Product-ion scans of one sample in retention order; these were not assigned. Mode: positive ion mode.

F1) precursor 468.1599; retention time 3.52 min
```text
    72.088|16
    86.102|22
    107.054|19
    110.076|13
    120.086|28
    130.090|12
    136.080|20
    137.065|43
    149.064|17
    205.137|26
    206.121|195
    220.137|18
    235.147|40
    236.132|264
    249.104|19
    250.148|18
    253.158|13
    276.211|16
    277.194|35
    294.037|14
    294.221|13
    306.221|29
    307.205|38
    324.232|25
    352.076|21
    410.119|14
    455.255|47
    468.159|1000
```

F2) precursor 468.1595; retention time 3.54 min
```text
    72.087|30
    86.102|25
    107.054|39
    110.076|22
    112.118|16
    120.086|41
    136.081|24
    137.065|94
    147.048|25
    149.065|22
    159.094|22
    197.132|17
    205.138|23
    206.122|376
    220.135|18
    235.147|31
    236.131|208
    250.148|62
    277.196|32
    294.036|23
    294.221|23
    306.220|27
    307.205|36
    324.231|48
    410.116|17
    454.275|18
    455.255|164
    468.160|1000
```

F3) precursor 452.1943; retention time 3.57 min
```text
    86.101|206
    100.080|305
    110.076|78
    120.085|338
    126.096|141
    136.081|87
    143.123|69
    146.086|1000
    147.088|108
    156.072|114
    159.098|59
    159.116|130
    166.091|152
    173.097|61
    180.107|135
    187.112|83
    188.039|76
    200.143|102
    213.164|68
    215.132|58
    239.179|464
    241.160|62
    259.168|246
    260.060|88
    273.171|102
    299.187|297
    300.191|67
    452.193|489
```

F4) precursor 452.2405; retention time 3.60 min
```text
    86.102|167
    100.081|313
    110.076|61
    120.086|117
    126.096|62
    136.081|50
    146.086|1000
    147.088|96
    156.071|104
    166.091|69
    180.107|71
    187.147|60
    213.164|68
    239.180|101
    241.158|56
    259.168|180
    299.185|71
    347.128|75
    365.140|59
```

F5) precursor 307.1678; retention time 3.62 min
```text
    124.081|56
    136.080|722
    137.083|53
    138.096|632
    139.098|61
    152.075|126
    164.075|1000
    165.078|73
    182.087|50
```

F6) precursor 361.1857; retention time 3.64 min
```text
    86.102|44
    120.086|66
    137.063|53
    289.165|1000
    290.169|108
    361.185|732
```

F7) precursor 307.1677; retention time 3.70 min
```text
    122.066|53
    124.080|110
    126.096|170
    136.080|756
    137.084|46
    138.096|683
    139.099|48
    152.075|113
    164.075|1000
    165.079|102
    166.090|122
    228.051|57
```

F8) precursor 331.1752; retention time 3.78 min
```text
    259.154|1000
    260.159|93
    331.176|983
```

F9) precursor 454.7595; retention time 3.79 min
```text
    84.086|188
    86.101|377
    102.060|314
    120.085|1000
    121.090|158
    124.043|141
    129.109|149
    130.091|207
    147.082|695
    147.117|563
    159.095|184
    180.105|165
    185.168|188
    187.111|330
    207.115|634
    215.107|352
    217.101|176
    235.110|402
    260.202|427
    263.107|598
    328.190|242
    350.138|414
    362.173|289
    373.283|143
    406.132|226
    452.227|204
    452.269|205
    453.247|248
```

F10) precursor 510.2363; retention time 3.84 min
```text
    86.103|80
    110.076|31
    120.084|95
    136.080|65
    148.008|39
    156.083|39
    157.993|76
    180.107|66
    184.079|35
    188.040|107
    191.119|35
    201.129|37
    215.130|155
    260.059|190
    273.172|227
    274.174|39
    318.104|70
    331.210|215
    332.214|44
    357.228|487
    358.230|108
    376.145|133
    377.145|34
    394.154|47
    434.184|155
    492.230|35
    508.223|40
    510.235|1000
```

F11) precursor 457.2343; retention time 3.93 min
```text
    86.101|197
    107.055|198
    110.075|64
    116.075|63
    120.084|74
    126.096|347
    136.081|73
    143.122|90
    144.107|273
    187.148|99
    199.186|156
    206.121|1000
    207.124|171
    227.178|83
    229.159|444
    235.002|90
    281.008|161
    291.170|131
    292.157|195
    303.134|70
    309.184|530
    310.186|80
    310.990|74
    336.969|65
    454.254|74
    455.224|80
    455.259|80
    457.238|129
```

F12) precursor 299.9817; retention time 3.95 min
```text
    146.064|46
    177.016|487
    189.967|276
    193.976|301
    196.011|48
    203.030|66
    207.978|534
    208.981|42
    225.988|747
    226.990|56
    227.987|43
    235.003|1000
    236.007|181
    236.998|69
    243.999|791
    245.000|53
    262.008|42
    281.008|259
    283.976|66
```

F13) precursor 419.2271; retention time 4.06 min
```text
    120.087|44
    121.108|58
    147.120|50
    159.093|58
    167.074|40
    202.034|57
    347.207|1000
    348.211|166
    419.228|640
```

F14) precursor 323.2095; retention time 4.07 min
```text
    59.057|46
    73.035|43
    85.071|97
    103.081|368
    105.074|43
    107.089|61
    119.088|47
    120.085|64
    121.105|51
    124.080|65
    131.075|1000
    132.079|68
    132.105|51
    133.107|131
    136.078|95
    138.096|78
    145.106|61
    148.081|175
    149.084|174
    150.087|70
    164.074|145
    166.093|102
    168.096|65
    194.084|104
    195.090|81
    196.092|84
    239.186|44
    323.207|43
```

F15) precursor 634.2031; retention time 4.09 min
```text
    534.221|278
    535.226|80
    536.237|1000
    537.240|335
    538.238|76
    552.233|54
    554.247|72
```

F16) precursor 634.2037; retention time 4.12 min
```text
    534.221|188
    535.225|49
    536.237|1000
    537.240|331
    538.238|90
    554.247|71
```

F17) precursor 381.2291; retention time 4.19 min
```text
    91.059|90
    95.090|74
    105.074|149
    107.090|107
    110.078|58
    119.088|90
    131.090|94
    137.065|63
    145.106|91
    147.048|138
    147.121|808
    148.125|90
    149.137|59
    157.106|83
    159.125|59
    175.115|1000
    176.119|120
    193.126|864
    194.129|86
    199.116|75
    245.121|66
    289.147|68
    299.201|67
    301.159|103
    345.209|475
    346.211|89
    363.221|364
    364.225|60
```

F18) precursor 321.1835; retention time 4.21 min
```text
    83.091|157
    108.086|744
    109.090|82
    122.101|44
    126.096|312
    134.066|142
    134.100|45
    136.080|865
    137.083|76
    138.097|66
    148.080|505
    149.090|46
    150.096|1000
    151.099|105
    164.074|176
    166.091|274
    167.096|41
    168.106|649
    169.109|61
    176.074|74
    178.091|370
    194.085|351
    195.090|52
    196.102|355
    233.166|99
    261.165|44
    275.180|49
```

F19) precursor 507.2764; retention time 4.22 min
```text
    86.103|70
    95.090|35
    109.106|48
    119.090|39
    120.085|88
    121.106|44
    123.086|37
    125.101|47
    126.027|100
    133.106|41
    144.108|52
    147.121|36
    175.153|46
    180.108|68
    185.133|59
    203.146|65
    221.156|114
    263.147|40
    369.197|44
    382.260|201
    383.265|79
    408.110|63
    435.256|514
    436.258|100
    500.212|40
    505.252|40
    505.314|53
    507.279|1000
```

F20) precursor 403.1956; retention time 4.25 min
```text
    273.171|109
    331.175|1000
    332.178|159
    345.191|117
    403.196|994
```

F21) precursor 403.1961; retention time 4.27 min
```text
    273.169|115
    331.175|1000
    332.179|158
    345.190|147
    403.196|814
```

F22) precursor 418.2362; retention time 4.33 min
```text
    86.102|57
    105.075|63
    107.090|60
    109.107|75
    116.076|187
    120.085|356
    121.090|138
    126.098|66
    128.110|94
    147.123|55
    159.121|70
    181.136|65
    195.103|70
    225.161|89
    235.132|67
    240.166|107
    257.184|83
    263.138|69
    294.138|207
    295.147|1000
    296.154|117
    301.217|86
    317.210|63
    319.228|153
    333.078|120
    347.205|73
    375.085|70
    387.072|62
```

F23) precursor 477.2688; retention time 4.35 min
```text
    333.178|30
    351.188|89
    369.198|34
    405.249|754
    406.251|174
    477.269|1000
```

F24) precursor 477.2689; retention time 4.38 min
```text
    162.117|41
    351.185|55
    369.198|29
    405.248|712
    406.251|134
    477.270|1000
```

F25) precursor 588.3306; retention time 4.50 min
```text
    343.168|1000
    344.173|286
    466.235|75
    467.243|60
```

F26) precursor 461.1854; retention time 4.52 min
```text
    109.107|114
    110.073|109
    120.087|145
    130.056|163
    136.067|201
    137.066|212
    145.106|124
    148.065|156
    149.099|95
    152.064|121
    159.123|130
    167.074|112
    199.154|119
    209.132|103
    211.152|111
    213.165|96
    228.051|128
    271.211|94
    286.185|144
    304.192|422
    305.197|125
    364.141|125
    372.651|313
    373.151|185
    384.158|140
    393.158|141
    459.285|703
    461.186|1000
```

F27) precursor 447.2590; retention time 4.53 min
```text
    110.077|41
    124.081|42
    253.196|40
    375.237|1000
    376.241|230
    445.258|82
    447.259|961
```

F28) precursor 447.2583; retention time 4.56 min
```text
    124.081|44
    140.111|45
    375.238|1000
    376.241|250
    445.258|68
    447.259|858
```

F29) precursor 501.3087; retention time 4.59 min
```text
    86.102|114
    98.102|364
    116.076|204
    120.087|54
    126.027|92
    132.085|133
    134.101|172
    213.167|45
    217.174|589
    218.177|102
    229.157|73
    245.168|1000
    246.170|193
    273.164|512
    274.166|98
    337.253|83
    345.148|46
    462.270|62
    463.268|52
    498.318|42
    499.328|55
```

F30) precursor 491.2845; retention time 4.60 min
```text
    149.100|32
    233.170|43
    351.187|69
    369.197|61
    419.264|710
    420.267|161
    489.322|77
    491.285|1000
```

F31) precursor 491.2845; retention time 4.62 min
```text
    351.187|40
    419.264|772
    420.267|175
    489.320|53
    491.285|1000
```

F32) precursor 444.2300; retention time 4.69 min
```text
    119.089|72
    133.106|60
    135.086|65
    137.064|1000
    138.067|65
    138.096|101
    145.105|103
    147.122|71
    151.117|74
    176.052|97
    177.060|83
    179.070|60
    197.135|61
    227.182|113
    243.213|90
    250.147|299
    251.149|86
    267.173|182
    319.065|113
    351.089|321
    352.094|68
    353.247|121
    371.260|84
    375.238|283
    389.254|75
    398.198|69
    426.196|73
    426.250|64
```

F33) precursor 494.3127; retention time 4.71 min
```text
    133.069|165
    136.082|184
    147.120|166
    151.116|172
    161.064|183
    165.060|198
    203.074|174
    245.157|900
    246.162|164
    258.189|728
    259.193|157
    277.217|239
    287.167|1000
    288.169|161
    304.192|365
    312.199|812
    313.188|293
    330.207|403
    331.216|158
    367.131|166
    376.213|186
    412.287|318
    419.263|712
    420.270|277
    430.298|201
    491.284|963
    491.331|200
    492.288|481
```

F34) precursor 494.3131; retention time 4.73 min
```text
    109.105|199
    136.081|215
    161.063|163
    165.059|233
    186.153|183
    203.072|148
    245.158|529
    258.190|322
    277.220|166
    287.168|611
    288.168|165
    304.195|223
    312.199|1000
    313.188|439
    330.209|566
    331.214|156
    349.170|179
    376.214|283
    394.279|140
    412.287|194
    419.268|442
    420.270|203
    445.232|161
    462.270|136
    463.238|190
    491.284|523
    491.338|195
    492.288|300
```

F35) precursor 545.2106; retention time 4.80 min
```text
    159.122|101
    173.135|68
    180.106|74
    251.178|66
    297.161|58
    355.266|438
    356.268|74
    393.211|56
    393.282|81
    397.312|111
    409.188|78
    411.224|174
    411.291|259
    412.225|60
    412.294|89
    427.192|62
    429.231|193
    429.301|1000
    430.304|287
    431.306|60
    442.487|54
    447.245|226
    451.490|71
    509.186|133
    527.201|357
    528.202|113
    543.322|194
    545.210|136
```

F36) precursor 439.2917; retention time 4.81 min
```text
    85.034|229
    103.080|213
    107.090|51
    117.097|47
    123.050|417
    124.049|57
    131.075|1000
    132.077|78
    133.106|48
    135.123|65
    137.063|115
    144.048|61
    144.107|52
    147.122|62
    161.139|52
    163.081|116
    231.115|102
    249.188|132
    277.183|403
    278.188|82
    335.217|95
    351.183|57
    353.243|61
    379.214|134
    382.318|67
    419.243|56
    437.253|103
    439.288|131
```

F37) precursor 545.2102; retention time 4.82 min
```text
    116.079|71
    138.095|87
    251.180|108
    253.199|76
    355.265|394
    356.267|103
    393.213|103
    393.280|112
    395.486|77
    397.319|104
    409.188|108
    411.223|200
    411.293|429
    412.293|78
    429.233|241
    429.301|1000
    430.236|101
    430.305|313
    442.488|104
    447.241|253
    451.495|116
    461.195|80
    498.496|90
    509.191|74
    527.203|439
    528.207|124
    543.301|239
    545.210|219
```

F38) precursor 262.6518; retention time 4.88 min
```text
    79.060|262
    93.076|266
    97.974|355
    105.075|635
    107.090|639
    115.982|230
    119.091|354
    121.105|247
    131.089|342
    133.106|366
    143.089|251
    145.106|647
    146.112|241
    147.121|478
    159.121|279
    169.075|385
    170.082|530
    171.121|268
    175.033|279
    176.083|259
    177.089|338
    196.098|273
    203.062|375
    206.119|624
    215.122|297
    217.078|270
    224.128|1000
    233.134|285
```

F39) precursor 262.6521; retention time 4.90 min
```text
    81.076|281
    91.060|287
    95.090|279
    97.973|478
    105.074|338
    107.090|784
    119.091|416
    131.091|307
    133.106|314
    145.105|434
    147.122|349
    157.108|258
    159.122|376
    165.099|328
    169.073|450
    170.083|561
    171.121|258
    175.033|380
    177.089|322
    183.090|275
    193.043|348
    196.099|259
    197.112|258
    203.063|486
    206.119|371
    215.124|413
    217.078|318
    224.128|1000
```

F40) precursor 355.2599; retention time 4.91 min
```text
    91.058|105
    93.074|127
    95.091|104
    105.075|253
    107.090|208
    109.106|156
    119.090|238
    121.107|241
    131.089|137
    133.106|283
    135.120|165
    143.091|258
    145.106|281
    147.121|307
    157.104|155
    159.122|369
    161.137|212
    171.121|214
    173.136|146
    175.152|101
    185.138|188
    199.152|218
    211.152|143
    213.167|317
    245.155|106
    261.188|102
    353.234|775
    355.255|1000
```

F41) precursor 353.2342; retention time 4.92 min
```text
    93.076|97
    95.091|211
    105.076|256
    107.091|92
    109.106|135
    119.091|92
    121.034|84
    124.045|187
    131.091|99
    133.105|128
    143.089|195
    145.106|220
    147.122|129
    157.105|161
    159.122|325
    161.139|172
    169.104|99
    171.120|142
    175.153|126
    185.136|184
    187.152|97
    197.139|97
    213.167|146
    227.181|96
    239.186|92
    297.183|100
    351.219|264
    353.232|1000
```

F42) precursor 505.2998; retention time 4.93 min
```text
    147.122|20
    355.264|52
    373.277|20
    433.279|422
    434.284|107
    447.259|19
    447.292|41
    503.301|40
    503.337|42
    505.301|1000
```

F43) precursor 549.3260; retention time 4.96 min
```text
    355.265|14
    381.319|28
    399.328|18
    427.195|14
    430.302|22
    445.207|16
    455.314|36
    463.212|23
    477.306|340
    478.310|96
    479.310|14
    529.352|15
    546.311|29
    546.348|25
    547.360|191
    549.327|1000
```

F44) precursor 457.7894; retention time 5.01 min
```text
    131.075|51
    149.103|121
    159.120|42
    355.268|125
    387.238|49
    389.253|1000
    390.258|100
    413.255|56
    427.196|42
    429.235|45
    431.265|75
    445.209|44
    447.246|60
```

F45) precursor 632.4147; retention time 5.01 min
```text
    131.075|48
    145.107|53
    147.120|50
    159.122|184
    161.137|105
    173.137|45
    175.151|51
    311.223|82
    313.157|52
    337.255|115
    355.266|1000
    356.269|276
    373.277|328
    374.280|101
    410.260|50
    411.225|78
    419.263|52
    429.235|224
    430.238|67
    431.278|45
    447.245|496
    448.248|146
    465.254|583
    466.257|144
    483.266|103
    565.360|44
    614.404|49
    632.415|755
```

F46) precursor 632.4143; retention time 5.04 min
```text
    121.104|41
    131.075|68
    135.123|42
    147.122|47
    159.121|104
    161.136|79
    173.137|50
    195.141|59
    247.173|41
    337.255|121
    355.267|1000
    356.271|301
    373.276|352
    374.279|76
    411.222|60
    429.233|196
    430.237|58
    445.228|72
    447.244|492
    448.249|122
    463.237|79
    465.254|658
    466.258|177
    467.260|46
    481.249|92
    483.265|96
    565.356|47
    632.414|365
```

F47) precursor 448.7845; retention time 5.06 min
```text
    95.091|57
    107.090|55
    133.106|53
    135.121|71
    145.106|87
    147.121|117
    157.106|47
    159.121|217
    161.137|146
    173.136|70
    193.125|49
    195.141|68
    199.151|73
    213.169|55
    337.257|93
    353.248|69
    355.265|597
    356.272|142
    373.274|98
    411.224|183
    412.229|53
    427.216|119
    429.233|450
    430.235|160
    445.229|325
    446.234|137
    446.404|67
    447.244|1000
```

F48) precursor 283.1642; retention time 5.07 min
```text
    81.075|77
    93.075|67
    95.092|118
    105.075|150
    119.090|83
    131.089|72
    133.105|74
    145.106|81
    147.120|107
    157.105|88
    159.120|200
    161.137|73
    178.101|87
    187.110|152
    190.098|83
    191.110|79
    196.099|101
    196.113|98
    197.113|110
    200.119|172
    203.104|91
    206.119|423
    215.123|732
    224.129|1000
    233.135|247
    253.114|68
    269.109|87
    271.126|100
```

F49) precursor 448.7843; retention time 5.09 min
```text
    95.092|95
    107.090|86
    119.090|87
    133.107|115
    135.120|113
    145.106|100
    147.122|175
    149.137|89
    159.122|287
    161.137|137
    173.138|72
    177.131|81
    185.138|89
    199.152|85
    213.168|77
    271.207|93
    337.254|88
    353.252|113
    355.266|745
    356.270|167
    373.276|132
    411.222|221
    427.219|185
    429.234|561
    430.234|107
    445.228|562
    446.231|185
    447.244|1000
```

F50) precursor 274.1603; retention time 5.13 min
```text
    81.076|132
    93.075|245
    95.090|361
    105.076|159
    107.090|162
    109.106|120
    119.090|146
    121.105|169
    133.105|117
    143.090|204
    145.108|141
    147.119|123
    157.106|193
    159.119|259
    173.136|180
    178.106|117
    183.092|129
    187.113|124
    191.108|117
    196.099|119
    200.118|215
    205.106|134
    206.118|525
    211.150|137
    215.065|134
    215.124|865
    224.130|1000
    269.111|138
```

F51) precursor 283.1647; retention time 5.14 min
```text
    81.076|89
    95.091|161
    105.075|141
    107.090|119
    119.090|79
    131.090|73
    133.106|147
    135.121|70
    145.105|110
    147.122|85
    157.106|78
    159.122|178
    161.137|103
    164.085|73
    171.121|70
    187.108|88
    190.098|98
    196.098|179
    197.113|148
    200.118|112
    203.107|124
    206.118|381
    209.125|71
    215.124|759
    224.130|1000
    233.133|268
    269.111|112
    271.125|75
```

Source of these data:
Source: Mus musculus
MS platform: impact
Infection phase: post
Extract: 50% methanol
Material: feces
Method: LC-MS C18 positive ESI, maXis Impact
Health: healthy
Time: day 35 post-infection
Latitude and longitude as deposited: 32.84 N, 117.26 W
Treatment: uninfected control
Tags: Chagas, fecal, Trypanosoma cruzi
